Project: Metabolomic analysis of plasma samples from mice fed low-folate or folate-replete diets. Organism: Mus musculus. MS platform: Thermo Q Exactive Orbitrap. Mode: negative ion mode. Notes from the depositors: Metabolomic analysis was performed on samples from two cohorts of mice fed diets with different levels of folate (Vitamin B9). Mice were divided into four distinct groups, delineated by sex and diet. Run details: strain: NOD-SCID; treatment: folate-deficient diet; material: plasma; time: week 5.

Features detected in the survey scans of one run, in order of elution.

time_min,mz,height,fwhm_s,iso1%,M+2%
8.55,138.876,1.0e5,9,-,-
8.55,152.872,7.4e4,16,-,-
8.55,297.074,6.0e4,7,-,-
8.55,292.005,3.3e4,13,-,-
8.57,99.009,2.7e5,20,-,-
8.57,208.986,1.5e5,18,-,-
8.57,301.105,1.3e5,12,-,-
8.57,72.241,1.0e5,8,-,-
8.57,248.974,7.4e4,21,-,-
8.57,204.031,6.4e4,14,-,-
8.57,329.153,5.9e4,12,-,-
8.57,112.988,5.8e4,21,-,-
8.57,210.983,5.7e4,22,-,-
8.57,203.056,5.2e4,11,-,-
8.57,195.011,4.3e4,12,-,-
8.57,231.110,4.0e4,8,-,-
8.57,72.352,3.6e4,9,-,-
8.57,228.010,3.6e4,13,-,-
8.57,229.120,3.5e4,9,-,-
8.57,126.056,3.3e4,16,-,-
8.57,158.034,3.1e4,11,-,-
8.57,193.816,3.0e4,9,-,-
8.59,176.826,2.5e5,22,-,-
8.59,268.902,2.5e5,9,-,-
8.59,260.980,1.7e5,14,-,-
8.59,258.983,1.6e5,14,-,-
8.59,262.094,1.5e5,7,-,-
8.59,648.146,1.4e5,12,34,-
8.59,270.899,9.8e4,11,-,-
8.59,226.013,9.1e4,18,-,-
8.59,417.181,8.7e4,14,-,-
8.59,686.120,7.9e4,11,53,57
8.59,219.046,6.6e4,13,-,-
8.59,987.025,6.2e4,12,-,-
8.59,338.053,6.0e4,8,-,-
8.59,260.918,5.6e4,7,-,-
8.59,285.046,5.6e4,9,-,-
8.59,247.041,5.2e4,8,-,-
8.59,366.887,5.0e4,12,-,-
8.59,218.807,4.7e4,13,-,-
8.59,190.036,4.5e4,13,-,-
8.59,269.901,4.0e4,11,-,-
8.59,376.137,3.4e4,8,-,-
8.59,140.873,3.2e4,8,-,-
8.61,276.932,3.1e5,7,16,-
8.61,311.912,2.3e5,8,-,-
8.61,329.923,1.8e5,8,-,-
8.61,257.925,1.6e5,6,-,-
8.61,212.929,1.1e5,11,-,-
8.61,259.921,1.0e5,8,-,-
8.61,275.936,7.2e4,8,-,-
8.61,361.975,6.3e4,14,-,-
8.61,440.873,4.6e4,6,-,-
8.61,994.795,4.6e4,12,-,-
8.61,294.994,4.6e4,13,-,-
8.61,316.903,4.2e4,5,-,-
8.61,164.840,4.1e4,7,-,-
8.61,570.169,4.0e4,12,-,-
8.61,346.880,3.7e4,6,-,-
8.61,219.809,3.6e4,8,-,-
8.61,72.240,3.3e4,14,-,-
8.61,234.931,3.0e4,9,-,-
8.63,336.899,3.2e5,8,26,18
8.63,198.955,2.5e5,13,-,-
8.63,234.922,1.3e5,9,-,-
8.63,270.798,9.4e4,12,-,-
8.63,335.903,8.4e4,8,-,-
8.63,363.972,8.1e4,12,-,-
8.63,320.093,6.8e4,11,-,-
8.63,172.073,6.7e4,14,-,-
8.63,238.022,6.5e4,12,-,-
8.63,406.903,6.2e4,11,-,-
8.63,842.306,5.9e4,11,-,-
8.63,252.942,5.1e4,7,-,-
8.63,112.923,4.8e4,8,-,-
8.63,423.928,4.6e4,9,-,-
8.63,88.004,4.4e4,20,-,-
8.63,396.866,4.4e4,7,-,-
8.63,994.568,4.2e4,7,-,-
8.63,159.845,4.1e4,8,-,-
8.63,822.568,4.0e4,10,-,-
8.63,991.132,3.7e4,8,-,-
8.63,256.047,3.3e4,5,-,-
8.63,217.812,2.8e4,6,-,-
8.65,287.912,2.3e5,11,-,-
8.65,233.925,2.1e5,13,-,-
8.65,146.867,1.7e5,13,-,-
8.65,268.801,1.3e5,13,-,-
8.65,289.909,1.2e5,9,-,-
8.65,364.890,1.2e5,11,22,-
8.65,310.903,9.3e4,8,-,-
8.65,990.802,8.2e4,10,-,-
8.65,306.013,7.6e4,14,-,-
8.65,290.906,6.4e4,9,-,-
8.65,995.019,5.2e4,7,-,-
8.65,269.014,4.7e4,7,-,-
8.65,134.884,4.3e4,8,-,-
8.65,420.647,3.6e4,13,-,-
8.65,145.062,3.5e4,8,-,-
8.65,162.843,3.5e4,8,-,-
